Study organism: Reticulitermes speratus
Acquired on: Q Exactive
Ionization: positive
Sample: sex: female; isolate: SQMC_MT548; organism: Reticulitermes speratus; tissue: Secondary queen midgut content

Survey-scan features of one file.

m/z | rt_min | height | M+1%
254.211 | 44.50 | 2.8e4 | -
446.121 | 44.50 | 2.7e4 | -
428.382 | 44.50 | 2.4e4 | -
515.179 | 44.53 | 3.0e4 | -
283.263 | 44.53 | 2.3e4 | -
837.637 | 44.58 | 7.6e4 | 55
625.556 | 44.58 | 3.1e4 | -
802.693 | 44.62 | 4.2e4 | -
304.197 | 44.62 | 2.3e4 | -
917.686 | 44.65 | 8.5e4 | 54
670.708 | 44.65 | 3.8e4 | -
701.587 | 44.68 | 3.7e4 | 57
840.709 | 44.68 | 3.7e4 | -
689.587 | 44.71 | 5.9e4 | 55
863.654 | 44.71 | 4.3e4 | 74
252.124 | 44.71 | 2.6e4 | -
842.724 | 44.74 | 8.8e4 | 63
394.294 | 44.74 | 2.6e4 | -
944.705 | 44.77 | 3.7e4 | -
310.977 | 44.77 | 3.4e4 | -
304.188 | 44.77 | 2.6e4 | -
388.857 | 44.77 | 2.4e4 | -
740.677 | 44.80 | 7.8e4 | 56
613.556 | 44.80 | 6.3e4 | 48
761.606 | 44.80 | 3.5e4 | -
1351.373 | 44.83 | 2.6e4 | -
297.242 | 44.83 | 2.5e4 | -
771.648 | 44.86 | 9.3e4 | 48
640.624 | 44.86 | 5.9e4 | 57
881.664 | 44.86 | 4.7e4 | -
870.740 | 44.86 | 2.6e4 | -
841.690 | 44.86 | 2.6e4 | -
349.997 | 44.86 | 2.4e4 | -
659.513 | 44.86 | 2.3e4 | -
857.663 | 44.89 | 1.0e5 | 70
907.680 | 44.89 | 7.7e4 | 60
856.739 | 44.89 | 6.9e4 | 63
304.263 | 44.89 | 4.9e4 | -
661.554 | 44.89 | 3.0e4 | -
877.667 | 44.89 | 2.6e4 | -
917.685 | 44.93 | 8.3e4 | -
867.705 | 44.93 | 7.6e4 | 82
894.755 | 44.93 | 5.3e4 | -
603.535 | 44.93 | 3.8e4 | -
527.435 | 44.93 | 3.2e4 | -
970.720 | 44.96 | 6.2e4 | -
901.712 | 44.96 | 2.5e4 | -
357.236 | 44.96 | 2.3e4 | -
332.960 | 44.99 | 2.3e4 | -
812.611 | 45.02 | 6.5e4 | -
799.670 | 45.02 | 2.6e4 | -
943.700 | 45.05 | 6.7e4 | 59
339.131 | 45.05 | 2.7e4 | -
833.539 | 45.05 | 2.6e4 | -
863.692 | 45.08 | 1.1e5 | 71
465.335 | 45.08 | 2.7e4 | -
614.181 | 45.08 | 2.3e4 | -
375.007 | 45.08 | 2.3e4 | -
597.804 | 45.08 | 2.2e4 | -
830.724 | 45.11 | 1.2e5 | 51
754.693 | 45.11 | 8.8e4 | 62
851.653 | 45.11 | 5.7e4 | 58
304.234 | 45.11 | 5.0e4 | -
327.904 | 45.11 | 4.2e4 | -
775.622 | 45.11 | 2.9e4 | 56
856.739 | 45.15 | 7.4e4 | -
874.750 | 45.15 | 5.6e4 | 53
790.590 | 45.15 | 2.8e4 | -
465.144 | 45.15 | 2.7e4 | -
379.249 | 45.15 | 2.7e4 | -
842.659 | 45.15 | 2.6e4 | -
423.777 | 45.15 | 2.6e4 | -
436.342 | 45.15 | 2.3e4 | -
823.679 | 45.19 | 1.0e5 | 71
969.717 | 45.22 | 1.1e5 | -
851.754 | 45.22 | 8.3e4 | 46
785.663 | 45.22 | 7.6e4 | 61
654.640 | 45.22 | 6.5e4 | -
339.345 | 45.22 | 2.6e4 | -
353.983 | 45.22 | 2.3e4 | -
850.751 | 45.25 | 8.5e4 | -
910.772 | 45.25 | 6.4e4 | 58
931.701 | 45.25 | 3.8e4 | -
868.741 | 45.25 | 3.2e4 | 61
971.721 | 45.25 | 3.0e4 | -
675.569 | 45.25 | 2.7e4 | -
566.571 | 45.25 | 2.7e4 | -
229.143 | 45.25 | 2.5e4 | -
593.598 | 45.32 | 2.7e4 | -
241.141 | 45.32 | 2.3e4 | -
854.723 | 45.34 | 3.4e4 | -
304.308 | 45.34 | 2.7e4 | -
828.657 | 45.37 | 1.1e5 | -
880.741 | 45.37 | 6.5e4 | -
287.074 | 45.40 | 5.6e4 | -
811.679 | 45.43 | 6.5e4 | -
834.615 | 45.43 | 2.5e4 | -
655.643 | 45.43 | 2.3e4 | -
837.695 | 45.47 | 7.2e4 | 56
304.298 | 45.47 | 2.5e4 | -
849.695 | 45.50 | 8.7e4 | 62
304.193 | 45.50 | 3.8e4 | -
936.787 | 45.54 | 3.0e4 | -
279.184 | 45.54 | 2.3e4 | -
870.756 | 45.57 | 1.2e5 | 56
891.684 | 45.57 | 4.2e4 | 69
888.765 | 45.57 | 3.3e4 | -
663.454 | 45.57 | 2.3e4 | -
812.683 | 45.60 | 3.9e4 | -
872.543 | 45.60 | 2.8e4 | -
338.009 | 45.62 | 3.2e4 | -
302.934 | 45.62 | 2.4e4 | -
328.081 | 45.62 | 2.3e4 | -
641.588 | 45.62 | 2.2e4 | -
917.700 | 45.65 | 7.8e4 | 87
714.429 | 45.65 | 3.3e4 | -
929.743 | 45.68 | 3.9e4 | -
790.641 | 45.68 | 3.1e4 | -
304.303 | 45.68 | 2.8e4 | -
304.189 | 45.68 | 2.5e4 | -
851.706 | 45.68 | 2.2e4 | -
945.717 | 45.71 | 1.2e5 | 63
879.685 | 45.71 | 8.3e4 | 67
824.765 | 45.71 | 3.2e4 | -
894.754 | 45.71 | 3.1e4 | -
715.431 | 45.71 | 2.8e4 | -
863.711 | 45.71 | 2.3e4 | -
955.759 | 45.75 | 5.8e4 | -
304.225 | 45.78 | 3.3e4 | -
300.202 | 45.78 | 2.3e4 | -
251.185 | 45.81 | 3.2e4 | -
885.774 | 45.81 | 2.2e4 | -
689.586 | 45.85 | 2.5e4 | -
571.461 | 45.85 | 2.4e4 | -
789.637 | 45.88 | 5.2e4 | 61
898.782 | 45.91 | 7.1e4 | -
946.720 | 45.94 | 8.8e4 | 59
864.766 | 45.94 | 8.2e4 | 63
270.855 | 45.94 | 2.4e4 | -
939.805 | 45.97 | 2.6e4 | -
956.762 | 46.00 | 4.7e4 | -
438.077 | 46.00 | 2.4e4 | -
668.655 | 46.04 | 5.6e4 | 41
293.884 | 46.10 | 3.7e4 | -
884.771 | 46.10 | 3.2e4 | -
252.217 | 46.14 | 2.4e4 | -
277.910 | 46.17 | 2.2e4 | -
301.126 | 46.20 | 1.3e5 | -
782.724 | 46.20 | 1.2e5 | 56
923.790 | 46.20 | 5.2e4 | -
803.654 | 46.20 | 4.3e4 | 65
372.101 | 46.20 | 2.3e4 | -
922.787 | 46.23 | 5.4e4 | -
938.803 | 46.23 | 4.4e4 | -
943.715 | 46.23 | 2.4e4 | -
287.237 | 46.23 | 2.3e4 | -
423.777 | 46.26 | 2.9e4 | -
477.224 | 46.26 | 2.7e4 | -
304.230 | 46.29 | 7.9e4 | -
337.196 | 46.29 | 2.6e4 | -
490.318 | 46.29 | 2.5e4 | -
318.191 | 46.29 | 2.3e4 | -
877.726 | 46.33 | 1.2e5 | 54
285.206 | 46.33 | 5.0e4 | -
951.821 | 46.33 | 3.9e4 | -
659.272 | 46.33 | 3.3e4 | -
924.801 | 46.40 | 8.5e4 | 68
903.743 | 46.43 | 9.3e4 | 67
446.007 | 46.46 | 2.8e4 | -
789.450 | 46.46 | 2.6e4 | 59
865.726 | 46.49 | 7.6e4 | 56
361.913 | 46.49 | 2.8e4 | -
375.007 | 46.49 | 2.4e4 | -
788.447 | 46.52 | 3.2e4 | -
682.671 | 46.58 | 4.8e4 | 51
530.870 | 46.58 | 2.2e4 | -
304.234 | 46.62 | 5.4e4 | -
304.192 | 46.66 | 3.4e4 | -
304.299 | 46.66 | 2.3e4 | -
901.805 | 46.69 | 1.1e5 | -
916.569 | 46.69 | 3.0e4 | -
801.696 | 46.69 | 2.6e4 | -
818.673 | 46.69 | 2.4e4 | -
907.716 | 46.72 | 1.0e5 | 47
363.967 | 46.72 | 3.1e4 | -
891.742 | 46.72 | 2.9e4 | -
359.994 | 46.72 | 2.3e4 | -
912.803 | 46.75 | 2.8e4 | -
335.222 | 46.75 | 2.3e4 | -
571.461 | 46.78 | 2.7e4 | -
304.263 | 46.82 | 6.1e4 | -
394.069 | 46.82 | 2.4e4 | -
817.670 | 46.85 | 4.5e4 | -
269.063 | 46.85 | 4.2e4 | -
245.043 | 46.85 | 2.4e4 | -
952.820 | 46.87 | 6.4e4 | 70
304.307 | 46.87 | 3.0e4 | -
465.334 | 46.87 | 2.3e4 | -
305.216 | 46.90 | 2.5e4 | -
285.243 | 46.90 | 2.3e4 | -
945.732 | 46.94 | 5.6e4 | 80
318.153 | 46.94 | 3.1e4 | -
270.279 | 46.94 | 2.8e4 | -
549.488 | 46.97 | 9.0e4 | -
468.305 | 46.97 | 3.9e4 | -
954.677 | 46.97 | 3.6e4 | -
297.082 | 46.97 | 3.4e4 | -
255.232 | 46.97 | 2.8e4 | -
515.180 | 46.97 | 2.8e4 | -
477.223 | 46.97 | 2.6e4 | -
476.306 | 46.97 | 2.5e4 | -
428.382 | 46.97 | 2.5e4 | -
862.466 | 46.97 | 2.3e4 | -
313.143 | 47.00 | 2.9e4 | -
262.165 | 47.00 | 2.7e4 | -
243.043 | 47.00 | 2.7e4 | -
609.388 | 47.00 | 2.5e4 | -
292.154 | 47.00 | 2.5e4 | -
597.804 | 47.00 | 2.3e4 | -
323.957 | 47.00 | 2.3e4 | -
252.217 | 47.04 | 2.4e4 | -
696.686 | 47.07 | 7.0e4 | -
790.590 | 47.07 | 3.0e4 | -
663.454 | 47.10 | 2.8e4 | -
980.693 | 47.10 | 2.8e4 | -
947.746 | 47.13 | 7.3e4 | 67
603.535 | 47.13 | 3.5e4 | -
306.264 | 47.13 | 3.3e4 | -
575.504 | 47.13 | 3.0e4 | -
338.009 | 47.13 | 2.7e4 | -
658.510 | 47.16 | 5.4e4 | -
601.519 | 47.16 | 5.4e4 | -
362.045 | 47.16 | 3.2e4 | -
423.777 | 47.16 | 2.5e4 | -
571.462 | 47.16 | 2.3e4 | -
841.727 | 47.19 | 1.2e5 | 53
615.488 | 47.19 | 2.7e4 | -
288.922 | 47.19 | 2.4e4 | -
273.122 | 47.19 | 2.2e4 | -
311.294 | 47.19 | 2.2e4 | -
304.267 | 47.22 | 9.1e4 | -
287.238 | 47.22 | 2.6e4 | -
265.216 | 47.22 | 2.5e4 | -
696.439 | 47.22 | 2.2e4 | -
304.192 | 47.26 | 4.0e4 | -
581.830 | 47.26 | 3.0e4 | -
447.347 | 47.26 | 2.4e4 | -
474.136 | 47.29 | 3.2e4 | -
499.206 | 47.29 | 2.5e4 | -
339.345 | 47.32 | 2.5e4 | -
831.686 | 47.35 | 3.8e4 | 50
710.702 | 47.39 | 7.1e4 | 38
253.034 | 47.39 | 2.9e4 | -
893.758 | 47.42 | 1.1e5 | 60
287.205 | 47.54 | 2.4e4 | -
845.700 | 47.59 | 4.1e4 | -
336.105 | 47.59 | 2.7e4 | -
914.818 | 47.62 | 6.1e4 | 61
379.249 | 47.62 | 2.3e4 | -
304.234 | 47.65 | 5.3e4 | -
304.300 | 47.65 | 3.1e4 | -
385.351 | 47.65 | 2.2e4 | -
328.285 | 47.77 | 3.7e4 | -
570.458 | 47.80 | 8.9e4 | -
511.830 | 47.80 | 6.1e4 | -
343.284 | 47.80 | 5.6e4 | -
321.246 | 47.80 | 4.9e4 | -
468.305 | 47.80 | 4.8e4 | -
235.190 | 47.80 | 4.6e4 | -
241.216 | 47.80 | 4.5e4 | -
241.204 | 47.80 | 4.2e4 | -
311.110 | 47.80 | 4.1e4 | -
372.101 | 47.80 | 2.8e4 | -
329.121 | 47.83 | 7.3e4 | -
423.275 | 47.83 | 7.2e4 | -
223.097 | 47.83 | 6.5e4 | -
724.718 | 47.83 | 5.2e4 | -
832.241 | 47.83 | 4.9e4 | -
680.480 | 47.83 | 4.7e4 | -
269.175 | 47.83 | 4.3e4 | -
304.177 | 47.83 | 4.0e4 | -
982.708 | 47.83 | 4.0e4 | -
428.381 | 47.83 | 3.6e4 | -
239.143 | 47.83 | 3.2e4 | -
236.113 | 47.83 | 3.1e4 | -
281.142 | 47.83 | 2.9e4 | -
930.849 | 47.87 | 1.2e5 | 45
237.185 | 47.87 | 9.9e4 | -
225.704 | 47.87 | 7.4e4 | -
251.200 | 47.87 | 6.8e4 | -
225.955 | 47.87 | 4.8e4 | -
230.248 | 47.87 | 3.6e4 | -
422.290 | 47.87 | 3.6e4 | -
285.221 | 47.87 | 3.5e4 | -
446.291 | 47.87 | 3.4e4 | -
834.241 | 47.87 | 3.3e4 | -
239.200 | 47.87 | 3.0e4 | -
292.153 | 47.87 | 2.6e4 | -
229.199 | 47.87 | 2.4e4 | -
499.205 | 47.87 | 2.3e4 | -
249.155 | 47.87 | 2.3e4 | -
280.162 | 47.90 | 1.3e5 | -
304.307 | 47.90 | 4.3e4 | -
304.186 | 47.90 | 2.7e4 | -
533.341 | 47.90 | 2.5e4 | -
337.196 | 47.90 | 2.3e4 | -
235.137 | 47.90 | 2.3e4 | -
761.221 | 47.93 | 3.9e4 | -
267.159 | 47.93 | 2.8e4 | -
227.164 | 47.93 | 2.4e4 | -
318.228 | 47.96 | 2.5e4 | -
287.238 | 47.96 | 2.3e4 | -
652.412 | 48.00 | 3.0e4 | -
436.180 | 48.00 | 2.8e4 | -
838.786 | 48.03 | 8.3e4 | 56
869.758 | 48.06 | 1.0e5 | 68
285.969 | 48.06 | 2.7e4 | -
474.136 | 48.06 | 2.5e4 | -
403.002 | 48.06 | 2.5e4 | -
320.869 | 48.06 | 2.4e4 | -
566.570 | 48.06 | 2.4e4 | -
949.763 | 48.13 | 5.2e4 | 77
304.200 | 48.13 | 2.9e4 | -
465.144 | 48.13 | 2.3e4 | -
937.763 | 48.24 | 6.4e4 | 63
310.977 | 48.24 | 2.6e4 | -
738.734 | 48.27 | 6.4e4 | 52
414.270 | 48.30 | 4.5e4 | -
457.272 | 48.33 | 2.7e4 | -
287.238 | 48.33 | 2.3e4 | -
318.908 | 48.47 | 3.0e4 | -
295.956 | 48.47 | 2.8e4 | -
304.200 | 48.47 | 2.5e4 | -
304.292 | 48.47 | 2.3e4 | -
338.009 | 48.47 | 2.3e4 | -
304.272 | 48.58 | 2.9e4 | -
287.238 | 48.58 | 2.3e4 | -
852.802 | 48.61 | 8.4e4 | 53
883.774 | 48.65 | 9.8e4 | 59
237.164 | 48.65 | 2.9e4 | -
696.438 | 48.67 | 2.3e4 | -
304.263 | 48.73 | 4.5e4 | -
860.807 | 48.73 | 2.5e4 | -
951.779 | 48.76 | 1.2e5 | 52
935.804 | 48.76 | 3.1e4 | -
913.763 | 48.85 | 7.6e4 | 68
939.779 | 48.85 | 7.3e4 | 49
897.789 | 48.85 | 2.9e4 | -
866.818 | 48.85 | 2.5e4 | -
923.805 | 48.85 | 2.5e4 | -
956.865 | 48.90 | 4.7e4 | 57
304.304 | 48.98 | 3.6e4 | -
304.272 | 48.98 | 3.4e4 | -
304.234 | 49.03 | 5.5e4 | -
304.263 | 49.06 | 5.8e4 | -
421.150 | 49.06 | 4.3e4 | -
304.292 | 49.06 | 3.1e4 | -
304.200 | 49.06 | 2.8e4 | -
944.864 | 49.15 | 4.9e4 | 33
888.839 | 49.15 | 3.9e4 | 65
481.889 | 49.17 | 2.3e4 | -
265.216 | 49.17 | 2.3e4 | -
457.271 | 49.20 | 2.8e4 | -
304.306 | 49.22 | 3.0e4 | -
304.234 | 49.28 | 5.1e4 | -
304.225 | 49.34 | 2.8e4 | -
927.779 | 49.37 | 1.1e5 | 60
880.834 | 49.37 | 3.3e4 | 56
953.794 | 49.40 | 5.3e4 | 59
840.570 | 49.44 | 5.2e4 | 71
428.382 | 49.44 | 2.7e4 | -
304.199 | 49.46 | 2.3e4 | -
399.347 | 49.48 | 2.3e4 | -
659.514 | 49.51 | 2.6e4 | -
920.866 | 49.57 | 3.5e4 | 79
304.193 | 49.57 | 2.9e4 | -
402.004 | 49.71 | 2.3e4 | -
914.589 | 49.79 | 6.4e4 | 85
226.159 | 49.89 | 3.0e4 | -
988.608 | 49.99 | 2.9e4 | 92
304.266 | 50.03 | 8.0e4 | -
934.880 | 50.06 | 3.4e4 | 72
304.305 | 50.17 | 3.1e4 | -
231.159 | 50.25 | 2.6e4 | -
431.238 | 50.29 | 2.3e4 | -
445.054 | 50.32 | 2.3e4 | -
304.272 | 50.34 | 3.6e4 | -
287.205 | 50.34 | 3.1e4 | -
343.173 | 50.38 | 8.4e4 | -
304.225 | 50.46 | 2.7e4 | -
687.878 | 50.49 | 3.0e4 | -
535.825 | 50.51 | 2.4e4 | -
304.312 | 50.54 | 3.2e4 | -
630.771 | 50.54 | 2.2e4 | -
417.978 | 50.57 | 2.6e4 | -
251.164 | 50.61 | 3.7e4 | -
304.192 | 50.64 | 3.5e4 | -
284.295 | 50.67 | 4.9e4 | -
835.240 | 50.72 | 2.4e4 | -
274.159 | 50.78 | 2.4e4 | -
